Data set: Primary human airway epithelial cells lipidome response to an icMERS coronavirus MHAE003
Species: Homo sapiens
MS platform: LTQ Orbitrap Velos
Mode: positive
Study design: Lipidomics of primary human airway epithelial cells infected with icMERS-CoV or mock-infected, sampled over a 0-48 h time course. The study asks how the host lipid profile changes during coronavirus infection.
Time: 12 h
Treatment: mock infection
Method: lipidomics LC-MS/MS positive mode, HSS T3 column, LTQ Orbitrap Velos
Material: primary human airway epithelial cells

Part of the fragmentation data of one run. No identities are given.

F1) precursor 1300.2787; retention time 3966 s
502.8013[36]
575.7026[15]
589.6637[26]
608.8085[15]
614.9775[16]
629.0431[12]
642.0038[7]
650.8164[7]
674.7305[12]
685.8125[36]
713.8401[20]
745.9132[24]
847.2076[8]
963.2349[22]
977.0785[22]
1017.0679[61]
1020.1010[19]
1039.4773[7]
1047.1660[22]
1068.9896[44]
1131.1840[6]
1139.6583[17]
1195.1628[35]
1207.9260[81]
1218.1736[9]
1225.5190[22]
1243.5925[26]
1253.5830[24]
1259.4550[18]
1265.5692[39]
1266.3535[26]
1273.9268[14]
1283.6978[100]

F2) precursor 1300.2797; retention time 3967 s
418.3636[22]
473.7350[16]
505.6057[23]
600.3889[13]
605.7608[28]
608.9657[21]
640.6674[12]
678.8542[21]
697.7710[30]
723.1055[37]
724.8575[20]
725.9508[44]
738.0485[32]
739.7223[15]
785.3082[18]
797.8749[8]
913.5018[73]
961.1281[23]
1087.4165[57]
1139.2775[40]
1141.5626[27]
1168.3352[16]
1203.4182[26]
1217.4993[42]
1224.3439[63]
1241.4091[37]
1242.9054[77]
1264.9597[35]
1282.4845[100]
1283.2797[65]
1288.3877[55]

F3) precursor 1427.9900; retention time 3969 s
575.7898[7]
576.7535[19]
577.7632[28]
578.7021[9]
604.8513[5]
823.7504[6]
824.7438[9]
833.7662[6]
834.7050[5]
849.7814[12]
850.7610[50]
851.6865[100]
852.7310[66]
853.8038[26]
878.9535[9]
879.8230[8]
880.9087[11]

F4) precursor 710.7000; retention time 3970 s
441.7404[6]
482.7032[6]
483.7176[15]
584.2880[4]
629.9607[4]
634.7891[8]
647.8214[18]
652.9410[21]
653.7982[24]
654.7285[100]
655.7678[21]
665.6735[6]
668.8156[4]
675.0319[4]
675.9337[19]
691.8647[30]
692.8772[74]
693.9537[23]

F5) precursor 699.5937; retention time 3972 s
357.3954[47]
358.3898[17]
375.4081[17]
376.4217[6]
429.4542[100]
430.4674[43]
681.7754[50]
682.7902[33]

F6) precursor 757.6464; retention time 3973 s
184.2146[7]
390.4002[9]
391.4390[15]
616.8378[9]
644.8363[5]
697.7764[11]
698.7351[8]
699.7903[62]
700.7733[8]
701.8140[6]
712.1053[11]
712.9309[5]
721.9391[7]
738.9535[16]
740.0103[100]
740.8954[9]

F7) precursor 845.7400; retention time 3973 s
184.0965[100]
185.0772[25]
186.0559[5]
660.8293[27]
827.0532[9]
827.9453[42]

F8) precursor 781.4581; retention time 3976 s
340.1744[43]
405.9706[5]
408.3712[7]
761.9991[4]
763.2679[14]
764.4904[100]

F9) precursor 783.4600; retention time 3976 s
184.1241[5]
340.0792[17]
341.0858[10]
342.0826[17]
393.4782[5]
599.6995[13]
642.8115[5]
723.6129[67]
724.7441[28]
725.8527[8]
763.1301[5]
764.1576[5]
764.9615[21]
765.6761[72]
766.5862[100]

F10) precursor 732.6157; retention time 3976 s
102.9850[22]
120.9955[60]
125.0000[4]
184.0733[100]
193.0163[5]

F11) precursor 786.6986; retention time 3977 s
184.0953[100]
392.3737[40]
423.5030[17]
601.6793[5]
699.8986[33]
767.9943[13]
768.9238[36]

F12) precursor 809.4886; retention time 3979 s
363.2915[4]
414.3867[5]
419.3805[6]
427.5201[8]
475.4603[6]
510.0146[5]
522.2916[4]
524.6888[5]
543.4362[7]
554.0017[5]
571.7316[9]
625.9642[5]
626.8434[13]
627.8215[4]
668.9026[7]
683.9849[5]
684.9225[18]
686.0448[12]
687.8136[9]
689.9589[7]
711.9578[27]
749.5065[23]
750.7494[100]
752.9686[7]
753.8685[55]
765.6121[14]
766.9221[14]
767.8395[4]
777.0968[4]
791.0945[14]
791.9905[33]

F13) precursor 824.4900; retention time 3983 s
184.0395[24]
462.5269[11]
495.5941[9]
537.7780[6]
550.6812[32]
551.6606[28]
554.8494[8]
558.7031[6]
565.6400[7]
579.8545[31]
614.7592[8]
641.9249[6]
650.7864[11]
682.9681[8]
683.8792[14]
692.8608[7]
701.1211[12]
706.8622[7]
709.9106[9]
711.8729[6]
712.8688[8]
747.5844[7]
750.7150[8]
764.8262[48]
765.8560[77]
766.7157[22]
768.2367[7]
778.9465[11]
780.0099[9]
781.0953[16]
781.9359[24]
788.9697[7]
806.1143[35]
806.9758[100]
807.7933[16]
815.7435[9]

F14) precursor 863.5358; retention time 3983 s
120.1562[5]
121.1013[8]
146.9827[9]
150.8413[6]
184.0732[60]
185.0777[9]
241.0610[5]
264.2690[40]
265.2720[12]
266.1763[5]
294.7892[7]
331.3180[5]
354.9174[5]
364.1296[7]
391.3245[6]
511.6986[5]
541.0492[5]
680.6304[100]
750.5534[5]
804.6255[37]

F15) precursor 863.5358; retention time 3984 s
563.7277[7]
564.7844[7]
589.8808[7]
680.9690[4]
682.9468[17]
684.0002[8]
684.9344[6]
701.0223[10]
804.0244[12]
804.9312[100]
805.9528[8]
808.0590[5]
818.0155[6]
828.1544[5]
833.6871[4]
845.1500[16]
846.0231[27]

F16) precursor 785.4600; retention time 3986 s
94.0790[6]
156.0624[4]
184.0732[100]
185.0769[8]
191.1676[5]
207.8888[5]
305.3423[4]
352.9784[4]
400.1276[4]
432.1267[5]
449.5525[4]
500.8029[5]
515.2000[4]
555.6703[5]
615.6682[5]
664.5419[4]
665.8126[5]
685.6932[5]

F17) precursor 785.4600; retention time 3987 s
184.1056[32]
342.0899[8]
389.6702[4]
393.4815[6]
407.6577[11]
644.9542[4]
684.0026[4]
724.8798[7]
727.7800[5]
749.4395[7]
767.0079[17]
768.1760[100]

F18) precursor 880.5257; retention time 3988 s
103.0234[7]
109.1013[7]
154.8620[5]
161.1454[5]
163.0306[8]
164.0072[12]
173.0960[6]
184.0728[100]
207.9974[7]
275.3288[6]
286.0680[6]
309.2800[9]
370.9370[7]
385.8256[7]
398.4862[6]
541.2830[6]
686.2944[6]
739.6437[16]
751.7785[7]
839.9784[6]

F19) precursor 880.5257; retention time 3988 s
510.8508[15]
523.7222[13]
524.7181[24]
549.7286[13]
551.6839[14]
567.0124[11]
574.0120[13]
577.8832[14]
578.7845[13]
579.7002[16]
589.6792[20]
595.7563[15]
597.7640[79]
598.8400[46]
613.6404[12]
615.6522[12]
623.8608[20]
625.8466[23]
626.9612[11]
739.0513[46]
739.9125[91]
753.7844[12]
782.0175[27]
783.9233[10]
793.7628[17]
795.9415[12]
821.0436[31]
821.9116[42]
822.9050[15]
830.0784[35]
836.8776[84]
837.9885[34]
846.0249[22]
862.1952[74]
863.0651[100]
863.9895[12]

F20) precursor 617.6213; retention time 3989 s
179.2276[4]
239.2784[7]
253.2806[7]
309.3753[10]
491.6794[9]
505.6660[7]
519.6671[8]
533.7241[10]
543.7937[4]
547.8620[6]
559.6941[7]
561.8289[9]
571.8682[9]
581.8243[8]
599.1492[8]
599.8450[100]
600.7566[7]

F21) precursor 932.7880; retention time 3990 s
121.1015[4]
184.0732[100]

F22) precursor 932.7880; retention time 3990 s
549.6973[8]
577.6932[14]
587.7532[6]
599.7445[4]
603.7587[22]
605.8085[4]
613.7339[4]
615.7260[23]
631.8339[4]
633.7579[8]
783.9164[5]
852.1165[10]
870.0021[12]
875.0242[5]
879.9910[20]
882.0300[100]
897.9596[66]
898.9885[8]
914.2283[11]
915.0709[36]
916.0186[11]

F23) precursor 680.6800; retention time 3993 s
661.9493[100]
662.8842[67]

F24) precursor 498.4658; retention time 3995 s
483.4380[1]
498.4662[100]

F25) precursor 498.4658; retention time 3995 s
408.6843[72]
479.8202[100]

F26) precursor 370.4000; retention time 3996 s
121.0561[4]
147.1283[6]
195.1268[43]
232.2710[5]
269.0550[14]
274.7659[10]
282.2501[4]
283.1838[6]
287.2123[10]
295.2318[37]
311.2135[9]
323.6549[9]
328.3707[10]
329.1517[100]
353.2906[87]

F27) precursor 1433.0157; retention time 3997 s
506.0941[26]
539.4598[40]
552.6024[40]
575.8047[80]
605.6830[38]
664.9030[30]
745.8219[60]
756.7213[33]
767.9598[24]
833.0291[35]
839.7906[63]
840.7391[33]
845.8551[85]
846.8723[48]
857.1812[56]
857.8698[40]
858.7914[31]
871.8915[33]
872.8770[32]
899.6420[69]
999.0449[50]
1068.1198[39]
1135.4807[24]
1162.3063[25]
1187.5743[46]
1269.1769[22]
1270.6989[32]
1330.6676[26]
1350.5760[33]
1372.8296[55]
1373.6133[65]
1374.8964[39]
1401.5233[47]
1415.3210[100]
1416.2444[68]
1418.0770[53]

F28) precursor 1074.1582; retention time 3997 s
268.3001[9]
294.3155[9]
296.3312[16]
506.5661[5]
524.5764[97]
532.5810[6]
550.5919[100]

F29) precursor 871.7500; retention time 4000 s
184.1668[100]
185.1228[13]
615.7234[14]
686.9570[8]
853.1046[11]
854.0551[43]

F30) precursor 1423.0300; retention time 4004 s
547.7173[9]
548.7110[6]
549.6523[6]
573.6707[5]
574.7802[44]
575.7764[38]
576.8476[21]
578.4375[6]
587.7600[5]
601.8518[9]
602.7724[7]
750.8026[4]
794.7866[5]
818.9120[6]
821.7013[21]
822.7720[26]
829.0546[5]
832.4690[9]
845.8472[6]
846.7496[12]
847.8186[52]
848.8254[44]
849.7125[60]
850.7346[100]
855.9648[7]
857.0831[11]
873.7397[9]
874.9779[22]
875.9233[29]
876.7985[26]
877.6729[6]
902.9138[4]
936.4357[8]
1333.4204[5]
1404.7900[12]
1405.7025[8]

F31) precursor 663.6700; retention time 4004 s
551.5923[11]
607.6281[100]
645.9638[17]
647.0232[9]

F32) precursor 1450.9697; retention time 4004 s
95.0856[5]
109.1012[4]
135.1168[4]
256.9583[13]
265.2524[8]
274.9692[100]
575.5024[40]
576.5062[4]
602.5209[4]
603.5339[39]

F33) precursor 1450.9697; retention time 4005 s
575.7195[36]
576.7000[7]
601.7021[6]
602.7620[9]
603.7671[37]
831.7687[4]
847.7418[5]
848.7875[9]
849.7421[100]
850.7372[21]
851.8032[6]
859.7671[5]
875.8434[16]
876.7921[23]
877.7545[97]
878.7499[8]

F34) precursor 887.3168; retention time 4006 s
184.1316[24]
184.9028[6]
561.7920[6]
576.8047[5]
587.8585[8]
589.7614[5]
603.8168[9]
615.8073[6]
631.8124[6]
633.3899[5]
702.9696[5]
746.8195[6]
774.9796[5]
784.9742[8]
787.0776[8]
799.7488[17]
807.0492[5]
815.0631[5]
826.1927[7]
827.2046[7]
827.9797[6]
829.1661[13]
841.0759[6]
842.0747[8]
842.9272[6]
844.0197[9]
845.8188[5]
851.1849[11]
852.1139[8]
853.1292[5]
854.9202[8]
859.1271[10]
869.1335[95]
870.0200[100]
870.9269[11]
878.1066[8]

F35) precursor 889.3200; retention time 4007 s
425.7144[11]
549.6572[18]
575.8477[9]
576.7717[10]
577.7874[13]
578.5895[10]
589.6211[17]
591.7527[19]
592.8281[11]
601.7153[8]
603.7813[11]
604.8067[9]
615.6858[10]
617.8495[8]
633.8068[11]
674.8981[10]
689.9171[8]
704.7030[12]
707.7926[8]
717.0465[8]
747.8531[8]
778.0411[13]
801.7913[21]
802.7146[8]
808.2240[15]
813.7479[9]
828.9032[13]
829.8364[16]
831.1144[28]
843.2202[11]
844.1274[12]
854.2452[18]
855.0709[9]
871.0779[70]
872.0927[100]
873.0137[15]

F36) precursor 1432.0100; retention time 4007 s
522.5709[22]
549.6708[17]
551.4232[20]
561.5846[17]
575.8102[47]
583.8937[19]
596.5254[19]
604.9144[24]
606.7092[25]
662.6332[12]
730.7756[19]
741.2853[23]
752.7217[28]
774.9725[22]
793.3123[16]
819.8015[17]
822.8782[17]
827.8461[62]
838.8914[30]
839.9647[14]
847.7566[14]
857.5308[50]
859.8759[20]
871.6835[22]
875.9742[39]
886.0442[19]
899.8854[13]
1094.0048[17]
1150.0699[22]
1159.2616[18]
1178.0977[25]
1192.0393[26]
1270.5532[27]
1404.5131[100]
1413.7850[54]
1414.6139[48]

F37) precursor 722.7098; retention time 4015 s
184.1262[7]
453.5161[6]
524.7597[7]
603.8206[4]
646.8639[8]
659.8909[7]
661.9265[5]
662.8717[9]
664.8960[30]
676.1375[5]
677.0627[7]
678.0619[4]
679.7565[5]
686.9449[7]
687.8604[13]
703.9965[19]
704.9595[100]
705.8274[52]

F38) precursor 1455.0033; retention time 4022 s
95.0856[9]
106.9182[4]
123.1584[4]
247.2403[5]
256.9590[7]
265.2512[4]
274.9690[100]
275.9734[16]
276.9741[26]
394.7281[4]
564.6009[8]
575.5053[6]
576.5084[19]
577.5095[21]
578.5125[16]
604.5338[14]
605.5429[18]
606.5464[6]
1258.1925[4]
1260.8367[4]
1263.1130[9]
1269.2957[4]
1297.9883[11]
1403.6117[5]

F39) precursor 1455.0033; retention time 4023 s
575.7216[14]
576.7322[29]
577.7082[36]
578.7682[22]
603.7274[11]
604.7985[31]
605.7367[38]
606.8298[16]
607.7938[4]
849.7517[24]
850.7554[75]
851.7377[95]
852.7205[63]
853.7803[25]
861.9474[5]
877.1826[5]
877.8478[20]
878.8132[70]
879.7831[100]
880.7898[78]
881.8478[27]

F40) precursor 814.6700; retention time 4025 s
184.1043[22]
364.3660[58]
390.3716[6]
392.3784[100]
393.0030[4]
423.5027[36]
629.7664[11]
796.1213[4]
796.8812[38]
